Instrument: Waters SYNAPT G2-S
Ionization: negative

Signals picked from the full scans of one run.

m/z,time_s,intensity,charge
389.269,529,5.3e4,1
553.313,529,1.8e4,1
297.040,529,1.3e4,-
473.326,530,8.7e4,1
441.336,530,1.4e4,-
469.256,532,3.5e4,-
387.253,533,2.4e5,1
341.139,533,7.5e4,-
483.311,533,5.3e4,1
893.487,533,1.9e4,1
455.241,533,1.9e4,1
524.276,533,1.6e4,-
763.425,534,1.1e4,1
507.272,535,7.6e4,1
939.493,535,3.7e4,1
465.261,535,1.5e4,1
353.200,535,1.2e4,1
501.321,536,3.2e5,1
596.321,536,8.1e4,1
571.287,536,5.0e4,1
601.246,536,2.8e4,-
569.309,536,1.3e4,1
696.246,536,9.9e3,1
645.324,537,3.4e5,1
311.168,537,1.7e5,1
389.269,537,3.7e4,1
313.237,537,1.5e4,1
321.207,537,1.2e4,-
457.331,538,3.7e5,1
471.311,538,1.2e5,1
478.293,538,8.3e4,1
471.347,538,5.2e4,-
555.283,538,2.1e4,1
525.319,538,1.4e4,1
495.272,541,1.0e4,1
483.272,544,2.9e5,1
339.123,544,4.5e4,-
481.256,544,2.0e4,1
473.362,544,1.5e4,-
313.238,544,1.0e4,-
471.310,545,5.7e4,1
469.295,545,3.5e4,1
453.261,545,2.6e4,1
455.316,546,8.6e4,1
500.277,546,4.9e4,1
485.326,546,1.5e4,1
491.276,547,2.1e4,1
615.389,547,1.4e4,-
395.310,548,3.2e5,1
631.383,548,1.4e5,1
421.226,548,1.3e5,1
487.342,548,1.7e4,1
463.297,548,1.6e4,-
467.279,549,2.0e4,-
457.295,549,1.7e4,-
457.331,551,4.9e5,1
525.318,551,1.7e4,-
483.272,552,6.4e5,1
471.310,552,4.9e4,1
293.179,552,3.9e4,1
507.272,552,1.5e4,1
479.278,554,1.3e4,-
424.246,555,7.4e4,1
395.310,556,4.5e5,1
673.319,556,1.7e4,1
659.340,556,1.7e4,1
495.274,556,1.6e4,1
463.296,556,1.0e4,-
391.285,557,2.8e5,1
389.269,557,1.3e5,1
474.261,558,1.6e4,1
325.184,559,1.9e5,1
353.139,559,1.2e5,-
453.300,559,7.4e4,1
485.326,559,3.6e4,1
580.326,559,2.8e4,1
415.175,559,1.7e4,-
509.287,560,3.1e5,1
455.316,560,1.5e5,-
525.282,560,5.9e4,1
753.381,560,4.7e4,1
502.291,560,2.0e4,1
562.314,560,1.7e4,-
445.222,560,1.6e4,-
683.339,560,1.1e4,1
116.929,560,1.0e4,-
347.186,560,1.0e4,1
438.262,562,3.6e4,1
499.302,562,1.1e4,1
471.310,562,1.1e4,1
511.267,563,3.4e4,1
600.316,563,1.1e4,1
469.293,563,1.1e4,-
481.299,564,2.2e4,1
293.212,565,1.4e4,1
467.277,566,2.4e5,1
337.205,566,1.2e4,1
522.283,567,1.5e4,1
451.285,568,3.3e4,-
697.355,569,5.0e4,1
315.254,569,1.4e4,-
457.331,570,5.0e4,1
480.308,570,2.0e4,-
525.318,570,1.0e4,1
453.300,571,1.5e5,1
416.280,571,2.2e4,-
807.391,571,1.3e4,-
521.288,571,9.9e3,-
438.262,573,1.2e5,1
557.299,573,1.6e4,1
538.186,573,1.3e4,-
291.196,573,1.1e4,1
493.292,574,1.6e5,1
497.287,574,6.8e4,1
551.298,574,6.5e4,1
539.298,574,6.3e4,1
524.277,574,1.0e4,-
751.365,575,1.2e4,1
471.310,576,6.3e4,1
476.277,576,3.4e4,-
469.294,576,1.6e4,1
287.128,577,1.4e4,-
673.354,577,1.2e4,1
564.329,578,2.3e4,1
455.316,579,4.4e5,1
555.240,579,1.2e4,1
504.308,579,1.1e4,1
608.318,579,1.1e4,1
464.280,580,3.9e4,1
483.311,580,2.6e4,1
723.371,580,1.8e4,1
438.262,581,1.9e5,1
339.199,581,1.5e5,1
538.187,581,2.1e4,1
524.277,581,1.5e4,1
599.319,582,1.5e4,1
485.325,582,1.1e4,-
461.266,582,1.0e4,1
612.329,584,1.4e4,1
476.277,585,3.2e5,1
576.202,585,4.2e4,-
471.347,585,4.2e4,1
415.281,585,2.6e4,1
565.314,586,4.0e4,1
601.410,586,1.2e4,-
485.347,587,1.0e4,1
564.329,588,3.1e5,1
504.308,588,1.9e5,1
553.313,588,1.6e5,1
614.329,588,4.3e4,1
636.259,588,3.0e4,1
814.558,588,1.2e4,-
481.293,589,2.8e4,1
434.269,589,1.8e4,1
295.227,590,6.6e4,1
535.303,591,2.1e4,1
628.345,591,1.1e4,-
430.295,592,4.3e4,1
451.284,593,5.0e4,-
485.326,593,1.3e4,1
473.326,595,6.1e4,-
453.299,595,2.7e4,-
293.212,596,6.5e4,1
471.310,596,1.5e4,-
511.303,597,2.1e5,1
455.315,597,1.8e5,1
452.277,597,3.3e4,1
611.228,597,1.5e4,1
297.243,598,6.8e4,1
523.304,598,2.9e4,1
295.227,598,1.0e4,-
400.285,599,1.8e4,1
540.329,600,2.4e4,1
579.329,600,1.9e4,1
480.307,600,1.5e4,-
584.319,601,1.4e4,1
567.329,604,2.0e4,1
297.243,604,1.9e4,-
361.201,604,1.4e4,1
457.331,606,9.4e4,1
549.318,606,3.4e4,1
429.297,606,1.2e4,1
452.278,608,5.0e5,1
552.202,608,7.9e4,1
554.310,608,2.0e4,1
581.309,609,2.2e4,1
255.233,609,1.5e4,1
437.267,610,9.7e3,1
540.330,611,4.1e5,1
480.309,611,3.0e5,1
612.260,611,2.4e4,1
328.249,611,1.0e4,-
293.212,612,1.1e4,-
566.345,613,1.2e4,-
457.332,615,2.8e5,1
559.399,615,1.2e5,1
495.308,615,8.0e4,1
297.243,615,1.9e4,1
537.319,617,4.8e4,-
439.321,617,2.2e4,-
